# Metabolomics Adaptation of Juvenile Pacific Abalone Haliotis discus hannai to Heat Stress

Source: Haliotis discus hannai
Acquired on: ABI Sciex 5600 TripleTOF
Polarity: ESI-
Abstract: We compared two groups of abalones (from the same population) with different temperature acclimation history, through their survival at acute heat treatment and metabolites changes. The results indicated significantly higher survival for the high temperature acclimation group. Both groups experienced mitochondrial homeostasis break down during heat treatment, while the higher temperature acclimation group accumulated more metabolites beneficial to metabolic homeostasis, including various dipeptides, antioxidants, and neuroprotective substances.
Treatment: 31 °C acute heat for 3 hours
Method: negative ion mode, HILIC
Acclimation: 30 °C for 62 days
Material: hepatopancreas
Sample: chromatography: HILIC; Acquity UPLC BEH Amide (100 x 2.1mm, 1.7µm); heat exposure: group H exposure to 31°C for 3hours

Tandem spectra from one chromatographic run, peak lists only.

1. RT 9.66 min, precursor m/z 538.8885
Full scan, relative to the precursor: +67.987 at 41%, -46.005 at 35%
141.018,1000 380.853,1000 502.783,1000 59.016,500 316.883,500
358.888,500 362.906,500 414.881,500 420.789,500 422.885,500
442.880,500 458.807,500 460.811,500 476.763,500 478.828,500
484.824,500 520.757,500 191.060,428

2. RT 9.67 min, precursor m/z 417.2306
59.014,1000 243.141,1000 61.988,656 188.935,656 228.938,656
252.963,656 310.945,656 316.870,656 338.909,656 256.901,344
258.921,344 292.909,344 296.929,344 301.043,344 318.865,344
334.901,344 336.861,344 380.864,344

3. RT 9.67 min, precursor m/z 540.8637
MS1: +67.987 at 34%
440.818,1000 462.874,792 141.018,604 422.885,604 444.849,604
478.834,604 311.170,396 362.855,396 504.814,396 522.843,396
43.002,208 59.011,208 61.996,208 99.007,208 325.184,208
338.956,208 358.896,208 360.901,208

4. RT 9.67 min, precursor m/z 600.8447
462.859,1000 522.840,478 418.832,313 422.870,313 440.833,313
444.849,313 456.952,313 500.844,313 504.868,313 582.744,313
59.016,164 141.022,164 360.869,164 434.942,164 476.803,164
478.806,164 480.838,164 482.800,164

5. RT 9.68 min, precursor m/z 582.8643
462.864,1000 546.839,500 336.971,250 360.871,250 380.861,250
418.843,250 422.873,250 430.790,250 438.861,250 440.820,250
444.863,250 464.862,250 482.777,250 486.874,250 502.826,250
504.788,250 504.902,250 520.795,250

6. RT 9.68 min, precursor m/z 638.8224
141.015,1000 462.858,1000 500.859,1000 560.828,1000 602.758,1000
620.801,1000 418.851,500 478.796,500 496.810,500 516.797,500
520.731,500 522.804,500 532.777,500 536.810,500 538.769,500
540.773,500 542.739,500 542.864,500

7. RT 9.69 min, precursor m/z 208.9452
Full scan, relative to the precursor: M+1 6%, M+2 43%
154.944,1000 136.933,500 148.973,500 61.992,250 42.002,214
57.038,214 75.014,214 76.966,214 87.012,214 94.030,214
96.963,214 115.014,214 120.026,214 120.947,214 128.959,214
135.045,214 138.022,214 152.095,214

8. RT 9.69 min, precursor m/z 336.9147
274.880,1000 318.879,355 258.925,284 59.014,145 42.998,109
154.949,109 172.956,73 194.937,73 110.972,36 173.098,36
176.932,36 233.045,36 236.903,36 254.900,36 275.887,36
300.906,36 61.988,31 78.919,31

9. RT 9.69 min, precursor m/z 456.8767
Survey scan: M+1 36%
258.932,1000 358.875,1000 276.948,500 280.888,500 294.915,500
318.895,500 330.959,500 340.886,500 350.872,500 376.777,500
420.815,500 59.017,428 99.011,428 116.927,428 129.027,428
136.938,428 173.965,428 177.122,428

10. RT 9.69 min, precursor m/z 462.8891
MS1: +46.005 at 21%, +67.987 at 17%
59.012,1000 280.917,1000 362.847,1000 60.997,500 61.990,500
142.988,500 216.993,500 302.911,500 320.873,500 380.853,500
384.901,500 396.828,500 426.824,500 444.863,500 141.017,428
144.981,428 149.005,428 159.002,428

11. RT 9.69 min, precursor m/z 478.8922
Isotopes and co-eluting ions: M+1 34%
396.867,1000 43.000,500 59.018,500 238.919,500 254.909,500
280.900,500 362.903,500 378.826,500 400.810,500 417.193,500
424.811,500 442.865,500 113.017,428 124.006,428 131.085,428
141.018,428 216.985,428 227.111,428

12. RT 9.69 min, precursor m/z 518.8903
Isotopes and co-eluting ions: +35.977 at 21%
418.840,1000 358.896,255 336.897,170 374.838,170 400.835,170
422.873,170 482.827,170 500.796,170 59.017,85 78.920,85
141.012,85 163.059,85 293.168,85 340.839,85 380.842,85
392.918,85 402.841,85 456.825,85

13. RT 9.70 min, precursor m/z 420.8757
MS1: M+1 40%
59.016,1000 320.886,1000 384.832,1000 196.938,656 276.941,656
279.125,656 360.867,656 61.989,344 118.932,344 141.005,344
174.989,344 194.943,344 247.027,344 256.949,344 258.862,344
278.947,344 304.940,344 318.862,344

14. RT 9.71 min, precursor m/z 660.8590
500.809,1000 522.847,1000 624.709,1000 642.765,1000 141.024,524
142.023,524 325.177,524 418.846,524 462.817,524 484.865,524
500.995,524 516.922,524 518.812,524 526.836,524 534.921,524
540.836,524 559.286,524 560.766,524

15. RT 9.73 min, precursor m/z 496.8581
418.849,1000 396.867,800 478.809,800 362.858,600 43.000,400
141.017,400 311.183,400 336.853,400 376.846,400 380.870,400
400.819,400 436.861,400 59.018,200 60.993,200 61.991,200
171.980,200 270.922,200 294.887,200

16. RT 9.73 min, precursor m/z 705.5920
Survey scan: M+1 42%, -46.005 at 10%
645.536,1000 627.831,97 669.836,97 687.773,97 141.018,48
609.762,48 612.820,48 621.740,48 625.727,48 630.270,48
643.723,48 644.547,48 645.671,48 651.857,48 661.208,48
669.291,48 595.230,41 596.173,41

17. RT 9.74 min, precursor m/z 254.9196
41.999,1000 154.949,372 80.916,324 136.938,60 176.924,60
218.881,60 236.899,60 78.922,40 194.941,40 57.030,21
59.016,21 61.988,21 85.023,21 98.956,21 112.997,21
131.088,21 172.950,21 179.114,21

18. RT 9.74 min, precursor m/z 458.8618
59.013,1000 422.850,940 340.868,586 440.850,316 255.230,241
358.894,158 374.841,158 378.876,158 404.892,158 61.989,83
99.009,83 260.910,83 294.887,83 314.940,83 336.848,83
342.866,83 360.874,83 362.839,83

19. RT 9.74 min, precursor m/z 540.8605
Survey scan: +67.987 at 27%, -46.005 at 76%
462.853,1000 522.827,792 59.012,396 61.988,396 141.018,396
380.867,396 422.873,396 440.839,396 444.852,396 504.805,396
42.004,208 325.207,208 358.896,208 362.901,208 364.855,208
376.892,208 378.873,208 396.934,208

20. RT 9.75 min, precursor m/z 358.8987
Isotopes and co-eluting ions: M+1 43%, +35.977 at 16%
59.013,1000 258.921,913 280.896,366 340.876,366 61.988,244
194.931,244 276.876,244 170.966,122 176.919,122 274.871,122
275.871,122 314.872,122 76.972,105 96.960,105 112.978,105
116.927,105 123.083,105 146.968,105

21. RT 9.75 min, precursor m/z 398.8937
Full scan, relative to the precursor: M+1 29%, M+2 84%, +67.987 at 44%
362.853,1000 314.875,389 61.989,259 296.864,259 318.872,259
140.984,130 238.885,130 254.889,130 320.881,130 322.938,130
336.902,130 355.031,130 380.864,130 60.993,111 73.027,111
87.050,111 96.959,111 137.034,111

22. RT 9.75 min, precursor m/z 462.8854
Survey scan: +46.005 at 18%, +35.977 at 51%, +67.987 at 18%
362.848,1000 380.867,667 59.010,333 60.993,333 61.987,333
78.918,333 207.007,333 297.152,333 338.842,333 342.861,333
382.833,333 384.896,333 400.197,333 400.850,333 402.839,333
426.868,333 444.822,333 60.020,286

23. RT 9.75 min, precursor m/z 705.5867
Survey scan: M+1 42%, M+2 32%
645.540,1000 141.017,222 143.995,111 625.770,111 627.494,111
627.754,111 643.096,111 643.681,111 669.728,111 118.967,95
171.039,95 205.999,95 262.090,95 303.073,95 320.951,95
326.191,95 331.085,95 361.032,95

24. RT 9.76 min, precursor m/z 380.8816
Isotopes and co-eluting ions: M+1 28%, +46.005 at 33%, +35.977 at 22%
280.908,1000 124.009,289 318.890,289 59.016,217 297.155,217
43.001,144 296.862,144 362.906,144 78.919,72 116.930,72
122.975,72 201.079,72 207.023,72 260.924,72 276.876,72
298.863,72 300.921,72 302.877,72

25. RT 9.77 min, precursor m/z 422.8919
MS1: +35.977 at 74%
339.191,1000 59.015,762 360.848,500 386.933,500 61.993,262
80.917,262 141.017,262 173.052,262 242.090,262 258.914,262
262.905,262 278.890,262 279.118,262 280.891,262 285.092,262
298.942,262 304.942,262 319.887,262

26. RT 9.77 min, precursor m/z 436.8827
400.835,1000 59.017,656 336.853,656 340.876,656 418.854,656
274.882,500 318.895,500 358.883,500 194.945,328 338.888,328
374.827,328 176.930,172 197.088,172 228.940,172 248.972,172
258.939,172 276.894,172 310.932,172

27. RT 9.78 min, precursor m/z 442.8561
59.015,1000 362.850,298 380.850,298 342.863,223 360.877,223
269.171,149 280.915,149 292.889,149 339.877,149 424.855,149
43.002,74 61.993,74 141.013,74 236.934,74 278.921,74
298.860,74 316.880,74 318.835,74

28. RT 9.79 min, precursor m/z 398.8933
362.842,1000 59.015,654 314.870,395 43.000,259 60.994,259
61.989,259 296.854,259 318.867,259 380.848,259 113.056,136
136.940,136 236.900,136 254.905,136 279.149,136 282.899,136
316.903,136 340.886,136 181.008,111

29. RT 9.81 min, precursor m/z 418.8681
340.873,1000 318.890,832 358.875,427 274.878,301 336.895,301
61.988,231 59.014,182 258.926,77 280.903,77 294.918,77
338.847,77 352.857,77 400.825,77 43.000,49 122.978,49
194.939,49 275.883,49 278.942,49

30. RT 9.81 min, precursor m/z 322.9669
286.920,1000 59.017,656 260.876,656 78.919,344 80.918,344
112.009,344 113.068,344 158.967,344 185.051,344 198.913,344
205.050,344 222.998,344 238.943,344 254.907,344 279.221,344
304.937,344 43.001,281 67.001,281

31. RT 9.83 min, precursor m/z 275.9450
61.988,1000 257.925,404 41.999,306 214.912,98 239.911,90
59.012,43 117.929,43 45.992,27 86.001,27 95.976,27
196.896,27 197.990,27 214.070,27 222.925,27

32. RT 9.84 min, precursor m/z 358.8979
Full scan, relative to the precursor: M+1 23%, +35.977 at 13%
59.014,1000 340.876,766 258.916,640 280.896,441 274.887,315
61.987,270 194.941,126 297.162,126 292.887,99 296.866,99
43.002,63 60.994,63 96.960,63 112.985,63 116.924,63
126.907,63 176.934,63 257.931,63

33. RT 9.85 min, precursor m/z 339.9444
61.989,1000 277.887,277 257.925,208 43.000,139 124.006,139
279.912,139 303.934,139 321.888,139 59.016,69 96.962,69
119.029,69 154.940,69 166.013,69 172.962,69 183.010,69
184.019,69 219.943,69 224.185,69

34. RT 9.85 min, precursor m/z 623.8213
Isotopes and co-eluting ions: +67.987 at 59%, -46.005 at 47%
587.783,1000 61.989,667 543.794,667 545.792,667 561.781,667
569.820,667 605.795,667 340.196,333 440.824,333 445.815,333
462.837,333 463.893,333 465.860,333 479.794,333 503.839,333
505.806,333 523.843,333 527.852,333

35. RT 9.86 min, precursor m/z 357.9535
61.990,1000 59.013,423 339.873,339 258.914,254 257.923,169
274.875,169 140.072,85 277.826,85 279.905,85 281.912,85
298.044,85 82.029,73 100.933,73 118.912,73 124.014,73
143.079,73 166.019,73 190.055,73

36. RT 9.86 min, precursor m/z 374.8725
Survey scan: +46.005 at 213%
59.012,1000 60.993,313 94.981,313 232.928,313 274.885,313
356.857,313 359.011,313 61.991,157 78.917,157 118.914,157
122.978,157 207.013,157 254.901,157 258.930,157 268.923,157
294.824,157 296.850,157 338.915,157

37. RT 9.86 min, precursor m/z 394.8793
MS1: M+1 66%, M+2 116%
311.173,1000 318.887,1000 59.014,667 116.925,667 270.938,667
126.057,333 138.972,333 194.898,333 197.098,333 215.099,333
221.061,333 258.923,333 274.880,333 288.899,333 310.175,333
314.867,333 316.836,333 330.983,333

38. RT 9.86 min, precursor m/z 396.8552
318.890,1000 254.905,750 42.998,500 59.014,500 94.981,500
320.896,500 96.952,250 194.922,250 280.910,250 312.173,250
314.857,250 360.944,250 378.835,250 125.992,214 127.048,214
140.978,214 154.947,214 157.010,214

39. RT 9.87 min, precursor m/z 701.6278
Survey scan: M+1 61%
641.579,1000 665.708,240 59.014,147 656.760,147 683.744,147
583.790,93 599.909,93 601.749,93 647.233,93 647.780,93
665.294,93 665.820,93 665.954,93 61.990,53 536.769,53
559.944,53 561.845,53 566.769,53

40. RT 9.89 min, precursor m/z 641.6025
605.806,1000 562.801,611 59.015,389 311.158,389 522.828,389
541.781,389 545.792,389 561.818,389 563.825,389 587.796,389
623.785,389 625.527,389 42.006,222 43.001,222 61.992,222
173.108,222 326.141,222 387.265,222

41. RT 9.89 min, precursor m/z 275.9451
61.990,1000 257.925,743 42.001,396 214.916,158 239.924,158
59.017,79 119.926,79 176.019,79 45.996,68 73.033,68
86.949,68 118.921,68 120.947,68 136.019,68 152.029,68
154.954,68 179.949,68 190.094,68

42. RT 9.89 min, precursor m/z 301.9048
61.991,1000 59.013,318 78.922,318 43.005,159 224.139,159
283.883,159 45.991,136 62.987,136 66.009,136 79.956,136
96.959,136 98.022,136 105.996,136 119.015,136 122.020,136
126.896,136 128.005,136 130.013,136

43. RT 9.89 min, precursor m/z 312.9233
91.025,1000 276.880,600 61.988,400 74.992,400 240.900,400
254.900,400 59.968,200 78.917,200 96.956,200 185.006,200
188.941,200 216.908,200 223.023,200 258.935,200 269.192,200
294.877,200 41.999,171 59.014,171

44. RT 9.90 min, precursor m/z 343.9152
284.257,1000 258.923,553 61.989,368 224.082,368 42.001,184
91.025,184 283.263,184 308.141,184 43.007,158 59.011,158
79.956,158 85.028,158 95.947,158 100.933,158 110.032,158
111.021,158 126.055,158 129.032,158

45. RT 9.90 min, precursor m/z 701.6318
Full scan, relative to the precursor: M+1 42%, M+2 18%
641.565,1000 647.755,274 665.755,274 59.011,137 61.987,137
623.912,137 629.787,137 635.783,137 643.677,137 657.200,137
665.856,137 683.776,137 102.958,118 124.007,118 269.912,118
280.114,118 303.158,118 311.153,118

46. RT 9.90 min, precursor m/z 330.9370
258.921,1000 232.925,154 313.261,92 61.989,61 78.923,61
236.102,61 172.956,31 193.042,31 198.927,31 202.033,31
214.883,31 240.915,31 254.907,31 256.964,31 271.095,31
41.996,26 91.032,26 96.956,26

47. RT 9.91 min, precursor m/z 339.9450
61.987,1000 257.920,149 124.007,100 321.896,100 59.012,50
60.018,50 79.956,50 172.952,50 183.015,50 236.893,50
248.956,50 254.873,50 258.925,50 277.884,50 42.005,43
43.004,43 86.000,43 87.010,43

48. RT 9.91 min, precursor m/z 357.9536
61.990,1000 258.921,230 59.012,85 257.920,64 339.870,64
274.880,43 340.196,43 41.997,21 79.953,21 96.960,21
172.954,21 232.934,21 238.865,21 279.898,21 281.905,21
295.903,21 298.039,21

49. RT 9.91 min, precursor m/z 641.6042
605.781,1000 61.986,500 94.923,500 522.833,500 523.791,500
525.816,500 538.766,500 561.737,500 563.738,500 587.779,500
596.773,500 623.051,500 623.788,500 59.013,429 96.965,429
108.988,429 141.078,429 172.984,429

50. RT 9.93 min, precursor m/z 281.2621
41.999,1000

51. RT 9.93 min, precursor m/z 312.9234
91.024,1000 258.919,522 276.878,418 74.988,313 96.959,209
154.947,209 42.001,104 61.990,104 78.917,104 80.916,104
95.949,104 133.049,104 137.060,104 144.959,104 188.933,104
206.116,104 214.912,104 223.009,104

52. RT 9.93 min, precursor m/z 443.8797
340.870,1000 280.905,667 425.855,667 61.987,333 80.913,333
124.003,333 244.888,333 343.871,333 358.870,333 363.849,333
365.892,333 381.833,333 407.846,333 426.136,333 98.953,286
112.953,286 116.957,286 119.947,286

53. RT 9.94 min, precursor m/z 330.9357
258.921,1000 313.258,189 198.954,56 221.149,56 232.923,56
61.988,37 78.917,37 214.909,37 240.915,37

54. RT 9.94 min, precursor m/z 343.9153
258.919,1000 284.264,883 61.988,533 59.010,183 160.975,183
205.910,183 240.909,183 243.988,183 258.117,183 263.988,183
281.129,183 283.268,183 325.922,183 45.994,150 56.993,150
66.011,150 79.960,150 84.046,150

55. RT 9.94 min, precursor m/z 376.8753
340.865,1000 80.918,215 274.880,215 59.015,130 61.988,130
116.928,85 188.935,85 257.927,85 276.894,85 296.883,85
314.882,85 358.883,85 42.997,45 60.995,45 96.963,45
122.974,45 220.149,45 235.045,45

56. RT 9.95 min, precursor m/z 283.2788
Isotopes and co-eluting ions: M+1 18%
265.246,1000 59.016,667 61.990,667 42.003,333 223.145,333
43.021,286 46.032,286 60.019,286 66.000,286 71.016,286
74.024,286 78.919,286 81.034,286 85.029,286 113.008,286
122.975,286 125.047,286 142.063,286

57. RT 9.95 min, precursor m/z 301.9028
283.266,1000 61.987,769 42.999,308 59.013,308 78.918,308
128.028,308 42.004,154 66.009,154 242.217,154 255.954,154
256.201,154 258.031,154 265.985,154 283.916,154 45.001,132
45.994,132 60.010,132 60.995,132

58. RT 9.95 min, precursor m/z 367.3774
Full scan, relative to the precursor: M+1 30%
59.015,1000 96.965,250 61.992,214 68.051,214 78.926,214
85.028,214 101.028,214 119.943,214 122.974,214 125.019,214
126.061,214 137.948,214 145.083,214 148.027,214 153.074,214
169.071,214 173.069,214 179.107,214

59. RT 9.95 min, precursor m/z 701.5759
641.554,1000 59.013,477 647.762,318 665.715,318 563.782,159
619.776,159 624.062,159 639.747,159 641.785,159 683.695,159
61.987,136 124.003,136 146.973,136 171.109,136 176.006,136
243.126,136 248.105,136 249.154,136

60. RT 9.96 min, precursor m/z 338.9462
61.989,1000 276.878,669 59.015,535 42.998,401 320.881,401
122.975,268 183.015,268 258.971,268 275.237,268 179.079,134
260.931,134 278.942,134 279.231,134 280.893,134 295.051,134
313.157,134 61.018,115 74.991,115
